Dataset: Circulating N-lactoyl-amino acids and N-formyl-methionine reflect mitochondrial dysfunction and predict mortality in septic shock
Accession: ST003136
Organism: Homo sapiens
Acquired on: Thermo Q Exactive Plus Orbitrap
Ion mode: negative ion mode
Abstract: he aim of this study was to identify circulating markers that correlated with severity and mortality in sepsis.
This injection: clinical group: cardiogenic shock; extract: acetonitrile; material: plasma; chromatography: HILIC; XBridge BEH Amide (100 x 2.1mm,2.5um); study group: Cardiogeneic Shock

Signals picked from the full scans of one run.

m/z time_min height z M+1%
223.799 1.45 7.5e5 - -
151.040 1.45 6.4e5 - -
197.155 1.45 6.0e5 - -
293.213 1.45 5.3e5 - -
221.801 1.45 5.2e5 - -
274.039 1.45 5.1e5 - -
105.955 1.45 4.7e5 - -
269.212 1.45 4.1e5 - -
583.256 1.45 3.8e5 - -
160.868 1.45 3.7e5 - -
166.051 1.45 3.2e5 - -
224.803 1.45 2.8e5 - -
218.997 1.45 2.6e5 - -
130.066 1.45 2.6e5 - -
188.986 1.45 2.0e5 - -
171.958 1.45 1.9e5 - -
162.866 1.45 1.7e5 - -
372.113 1.45 1.5e5 - -
300.263 1.45 8.0e4 - -
212.835 1.47 8.6e5 - -
173.987 1.47 5.6e5 - -
291.125 1.47 4.9e5 2 35
127.897 1.47 4.7e5 - -
279.020 1.47 4.6e5 - -
132.929 1.47 4.5e5 - -
246.992 1.47 3.9e5 - -
419.208 1.47 3.7e5 - -
206.997 1.47 3.0e5 - -
224.062 1.47 2.9e5 - -
185.155 1.47 2.9e5 - -
329.176 1.47 2.3e5 - -
852.615 1.47 2.3e5 1 56
164.035 1.47 2.1e5 - -
890.592 1.47 2.0e5 1 53
238.969 1.47 1.8e5 - -
207.012 1.47 1.6e5 - -
296.231 1.47 1.4e5 - -
267.197 1.47 1.3e5 - -
260.994 1.47 1.3e5 - -
163.941 1.47 1.3e5 - -
181.087 1.47 1.2e5 - -
313.181 1.47 1.0e5 - -
343.119 1.47 1.0e5 - -
176.072 1.47 9.2e4 - -
283.155 1.47 8.5e4 - -
195.139 1.49 7.8e5 - -
142.051 1.49 5.0e5 - -
892.607 1.49 4.6e5 1 52
172.142 1.49 2.7e5 - -
407.169 1.49 2.4e5 - -
185.028 1.49 2.3e5 - -
847.560 1.49 2.3e5 - -
155.874 1.49 2.1e5 - -
851.594 1.49 1.9e5 - -
849.576 1.49 1.8e5 - -
146.926 1.49 1.6e5 - -
331.192 1.49 1.4e5 - -
205.124 1.49 1.3e5 - -
159.118 1.49 1.3e5 - -
157.872 1.49 9.8e4 - -
242.013 1.49 8.5e4 - -
149.134 1.49 8.2e4 - -
269.140 1.49 7.9e4 - -
265.181 1.49 7.7e4 - -
421.224 1.51 8.7e5 1 33
838.560 1.51 7.9e5 1 50
183.139 1.51 4.6e5 1 13
221.155 1.51 4.5e5 1 24
188.002 1.51 4.4e5 1 21
196.025 1.51 4.4e5 - -
241.181 1.51 2.8e5 - -
309.171 1.51 2.4e5 - -
203.997 1.51 2.4e5 - -
482.295 1.51 2.0e5 - -
222.992 1.51 1.1e5 - -
219.114 1.51 7.7e4 - -
165.067 1.51 6.6e4 - -
242.140 1.51 5.7e4 - -
309.207 1.51 4.9e4 - -
722.514 1.53 7.5e5 1 53
236.105 1.53 6.9e5 1 17
750.544 1.53 6.6e5 1 43
107.038 1.53 6.5e5 - -
163.076 1.53 6.3e5 1 10
774.544 1.53 4.7e5 1 53
772.529 1.53 4.7e5 1 54
192.981 1.53 4.6e5 - -
790.537 1.53 4.4e5 1 55
823.561 1.53 3.9e5 - -
93.035 1.53 3.9e5 - -
459.182 1.53 3.8e5 - -
239.165 1.53 3.8e5 1 17
445.333 1.53 2.7e5 1 38
825.577 1.53 2.5e5 - -
220.147 1.53 2.2e5 - -
180.067 1.53 2.2e5 - -
473.364 1.53 2.0e5 - -
191.108 1.53 1.9e5 - -
173.072 1.53 1.9e5 - -
827.594 1.53 1.8e5 1 54
199.063 1.53 1.7e5 - -
116.043 1.53 1.5e5 - -
209.118 1.53 1.2e5 - -
489.359 1.53 8.8e4 - -
152.986 1.53 8.4e4 - -
140.035 1.53 8.3e4 - -
545.422 1.53 7.8e4 - -
830.591 1.53 7.6e4 - -
162.020 1.53 7.4e4 - -
595.495 1.53 6.9e4 - -
491.375 1.53 6.1e4 - -
214.088 1.53 5.5e4 - -
764.523 1.55 8.1e5 1 41
799.561 1.55 7.3e5 1 50
740.524 1.55 4.6e5 - -
429.301 1.55 4.4e5 - -
171.012 1.55 3.4e5 - -
814.561 1.55 3.2e5 1 57
191.002 1.55 3.2e5 - -
149.048 1.55 3.0e5 - -
284.223 1.55 3.0e5 - -
593.479 1.55 2.8e5 1 38
197.049 1.55 2.8e5 - -
605.405 1.55 2.7e5 - -
342.265 1.55 2.5e5 - -
135.056 1.55 2.4e5 - -
591.463 1.55 2.4e5 1 45
151.053 1.55 2.2e5 - -
90.734 1.55 1.9e5 - -
375.291 1.55 1.7e5 - -
147.118 1.55 1.6e5 - -
591.390 1.55 1.5e5 - -
517.390 1.55 1.2e5 - -
162.056 1.55 1.1e5 - -
134.025 1.55 9.7e4 - -
385.169 1.55 9.0e4 - -
210.027 1.55 8.8e4 - -
90.845 1.55 8.5e4 - -
589.448 1.55 8.3e4 - -
519.406 1.55 7.8e4 - -
239.129 1.55 7.3e4 - -
220.976 1.55 7.2e4 - -
178.051 1.55 6.7e4 - -
435.312 1.55 5.8e4 - -
90.732 1.55 4.4e4 - -
180.103 1.57 8.4e5 1 12
489.193 1.57 5.9e5 - -
742.540 1.57 5.3e5 1 41
714.508 1.57 3.9e5 - -
153.056 1.57 9.6e4 - -
313.120 1.57 9.1e4 - -
90.958 1.57 5.4e4 - -
211.025 1.57 4.7e4 - -
213.150 1.59 7.2e5 1 13
279.614 1.59 4.1e5 2 27
801.576 1.59 3.7e5 1 28
537.416 1.59 3.1e5 - -
455.248 1.59 2.6e5 - -
201.113 1.59 2.2e5 - -
246.075 1.59 1.8e5 - -
128.035 1.59 1.6e5 - -
247.155 1.59 1.5e5 - -
790.563 1.59 1.4e5 1 38
327.218 1.59 1.0e5 - -
124.991 1.59 9.9e4 - -
577.375 1.59 8.9e4 - -
299.150 1.59 8.7e4 - -
137.097 1.59 7.7e4 - -
788.547 1.59 7.1e4 - -
301.166 1.59 7.0e4 - -
533.385 1.59 5.8e4 - -
122.025 1.59 5.8e4 - -
202.051 1.61 6.7e5 - -
221.082 1.61 6.3e5 - -
507.273 1.61 6.3e5 - -
98.025 1.61 6.1e5 - -
85.005 1.61 5.8e5 - -
224.971 1.61 5.6e5 - -
199.098 1.61 5.6e5 - -
857.519 1.61 5.6e5 1 44
101.025 1.61 5.6e5 - -
861.550 1.61 5.1e5 1 50
211.134 1.61 4.9e5 - -
84.951 1.61 4.8e5 - -
465.286 1.61 4.3e5 1 28
253.145 1.61 4.2e5 - -
325.202 1.61 4.0e5 - -
637.396 1.61 3.8e5 - -
287.223 1.61 3.7e5 - -
121.102 1.61 3.7e5 - -
833.519 1.61 3.5e5 1 48
859.533 1.61 3.0e5 - -
215.165 1.61 2.9e5 - -
201.150 1.61 2.9e5 - -
883.534 1.61 2.7e5 - -
173.118 1.61 2.5e5 - -
471.312 1.61 2.3e5 - -
155.108 1.61 2.2e5 - -
835.534 1.61 2.2e5 - -
313.239 1.61 2.0e5 - -
243.197 1.61 1.6e5 - -
127.051 1.61 1.6e5 - -
199.134 1.61 1.6e5 - -
181.087 1.61 1.4e5 - -
535.401 1.61 1.2e5 - -
487.343 1.61 7.9e4 - -
134.061 1.61 7.9e4 - -
286.622 1.61 7.3e4 - -
211.098 1.61 7.0e4 - -
169.087 1.61 6.6e4 - -
461.328 1.61 6.6e4 - -
217.062 1.61 6.2e4 - -
157.051 1.61 5.5e4 - -
120.046 1.61 5.5e4 - -
245.139 1.61 5.5e4 - -
154.051 1.61 5.5e4 - -
255.114 1.61 4.5e4 - -
298.120 1.61 4.4e4 - -
295.808 1.61 4.3e4 - -
138.056 1.63 7.3e5 1 8
204.981 1.63 6.0e5 - -
761.582 1.63 4.9e5 1 43
136.892 1.63 4.7e5 - -
759.566 1.63 4.3e5 1 47
208.976 1.63 3.6e5 - -
171.103 1.63 2.9e5 - -
329.234 1.63 2.6e5 1 23
439.374 1.63 1.7e5 - -
135.895 1.63 1.4e5 - -
733.550 1.63 1.2e5 - -
108.045 1.63 1.1e5 - -
197.082 1.63 8.9e4 - -
317.070 1.63 7.3e4 - -
159.103 1.65 7.8e5 - -
211.059 1.65 2.9e5 - -
85.030 1.65 2.2e5 - -
125.036 1.65 1.7e5 - -
263.129 1.65 1.4e5 - -
128.072 1.65 6.4e4 - -
207.066 1.65 5.1e4 - -
423.239 1.65 4.4e4 - -
127.015 1.65 4.3e4 - -
236.971 1.65 3.9e4 - -
626.347 1.67 5.5e5 1 34
247.082 1.67 2.3e5 - -
628.362 1.67 1.5e5 1 32
609.331 1.67 9.9e4 - -
819.553 1.67 8.2e4 1 74
253.135 1.67 7.5e4 - -
821.566 1.67 7.5e4 - -
163.025 1.67 6.0e4 - -
392.230 1.67 5.6e4 - -
160.025 1.67 4.9e4 - -
223.798 1.67 4.1e4 - -
847.582 1.67 4.1e4 - -
585.353 1.69 4.7e5 1 29
129.006 1.69 1.8e5 - -
397.223 1.69 1.6e5 - -
652.420 1.69 1.6e5 1 38
209.082 1.69 1.5e5 - -
584.358 1.69 1.5e5 - -
508.340 1.69 1.5e5 - -
125.900 1.69 1.2e5 - -
481.282 1.69 1.1e5 - -
487.328 1.69 1.0e5 - -
142.095 1.69 8.1e4 - -
297.125 1.69 7.6e4 - -
254.623 1.71 8.3e5 2 37
604.363 1.71 6.8e5 1 32
583.338 1.71 5.8e5 1 20
568.362 1.71 4.5e5 1 31
506.324 1.71 2.5e5 - -
130.066 1.71 1.7e5 - -
129.104 1.71 1.6e5 - -
605.322 1.71 1.6e5 - -
650.405 1.71 1.4e5 - -
436.284 1.71 1.0e5 - -
460.220 1.71 8.8e4 - -
110.958 1.71 6.8e4 - -
159.887 1.71 4.6e4 - -
600.331 1.73 3.3e5 1 33
504.309 1.73 3.0e5 1 26
526.295 1.73 2.4e5 - -
648.389 1.73 2.0e5 1 33
566.348 1.73 1.1e5 - -
150.921 1.73 7.0e4 - -
78.959 1.73 5.5e4 - -
581.321 1.75 7.8e5 1 26
540.331 1.75 4.8e5 1 26
576.331 1.75 3.1e5 1 35
564.331 1.75 1.3e5 - -
566.385 1.75 1.2e5 1 45
503.298 1.75 1.2e5 - -
328.162 1.75 1.2e5 2 34
409.236 1.75 1.0e5 - -
138.589 1.75 7.0e4 - -
636.350 1.75 5.5e4 - -
244.982 1.75 3.3e4 - -
624.389 1.77 4.4e5 1 41
129.008 1.77 1.8e5 - -
502.296 1.77 1.6e5 - -
256.628 1.77 1.3e5 2 25
245.895 1.77 6.0e4 - -
143.991 1.77 4.0e4 - -
220.887 1.77 3.5e4 - -
161.914 1.79 3.3e5 - -
113.036 1.79 2.7e5 - -
512.269 1.79 2.3e5 1 34
535.316 1.79 1.6e5 1 24
243.899 1.79 1.5e5 - -
540.366 1.79 1.1e5 - -
168.042 1.79 8.4e4 - -
115.921 1.79 4.4e4 - -
162.914 1.79 3.6e4 - -
129.105 1.81 1.9e5 - -
498.263 1.81 1.7e5 - -
263.023 1.81 1.3e5 - -
125.900 1.81 1.1e5 - -
129.072 1.81 1.1e5 - -
191.056 1.81 8.5e4 - -
162.940 1.81 7.7e4 - -
129.041 1.81 5.0e4 - -
871.690 1.81 4.6e4 - -
398.124 1.81 3.9e4 - -
141.092 1.83 8.0e5 - -
129.031 1.83 3.5e5 - -
153.019 1.83 2.6e5 - -
759.566 1.83 2.0e5 1 40
762.585 1.83 1.6e5 1 25
214.033 1.83 8.2e4 - -
169.018 1.83 6.4e4 - -
281.101 1.83 5.6e4 - -
110.025 1.83 4.1e4 - -
200.093 1.83 3.9e4 - -
207.066 1.83 3.3e4 - -
452.279 1.84 6.6e5 1 25
117.030 1.84 5.6e5 - -
526.315 1.84 3.3e5 1 34
885.550 1.84 2.8e5 1 50
216.078 1.84 1.2e5 - -
432.312 1.84 1.1e5 - -
474.263 1.84 9.7e4 - -
857.518 1.84 9.1e4 - -
172.088 1.84 8.4e4 - -
127.076 1.84 8.3e4 - -
152.012 1.84 6.9e4 - -
733.550 1.84 6.9e4 - -
460.001 1.84 6.2e4 - -
458.003 1.84 5.6e4 - -
495.308 1.84 4.6e4 - -
509.301 1.84 4.4e4 - -
139.076 1.84 3.5e4 - -
394.056 1.86 4.8e5 1 13
861.550 1.86 8.4e4 1 40
268.998 1.86 7.3e4 - -
203.129 1.86 5.5e4 - -
222.114 1.86 4.0e4 - -
283.086 1.86 3.9e4 - -
240.036 1.86 3.6e4 - -
425.124 1.86 3.3e4 - -
169.048 1.86 3.3e4 - -
136.892 1.89 3.9e5 - -
213.044 1.89 3.6e5 - -
134.007 1.89 2.9e5 - -
211.084 1.89 2.1e5 - -
331.061 1.89 1.6e5 - -
133.992 1.89 1.6e5 - -
135.895 1.89 1.6e5 - -
115.035 1.89 7.1e4 - -
132.900 1.89 6.7e4 - -
133.051 1.89 5.7e4 - -
187.098 1.89 5.5e4 - -
179.995 1.89 4.6e4 - -
101.981 1.89 4.6e4 - -
137.892 1.89 4.4e4 - -
859.533 1.89 4.2e4 - -
78.986 1.89 4.0e4 - -
835.534 1.89 3.7e4 - -
211.098 1.89 3.7e4 - -
249.113 1.89 3.6e4 - -
274.080 1.89 3.6e4 - -
387.254 1.89 3.2e4 - -
130.066 1.91 3.8e5 - -
113.097 1.91 2.8e5 - -
94.995 1.91 2.2e5 - -
181.995 1.91 1.0e5 - -
169.834 1.91 6.5e4 - -
199.018 1.91 6.3e4 - -
158.871 1.91 5.5e4 - -
83.037 1.91 3.5e4 - -
114.999 1.91 3.5e4 - -
140.969 1.91 3.4e4 - -
115.082 1.91 3.2e4 - -
134.865 1.93 1.4e5 - -
328.123 1.93 8.3e4 - -
167.837 1.93 6.4e4 - -
143.916 1.93 3.2e4 - -
222.992 1.95 7.9e5 1 7
176.093 1.95 1.6e5 - -
116.072 1.95 1.2e5 - -
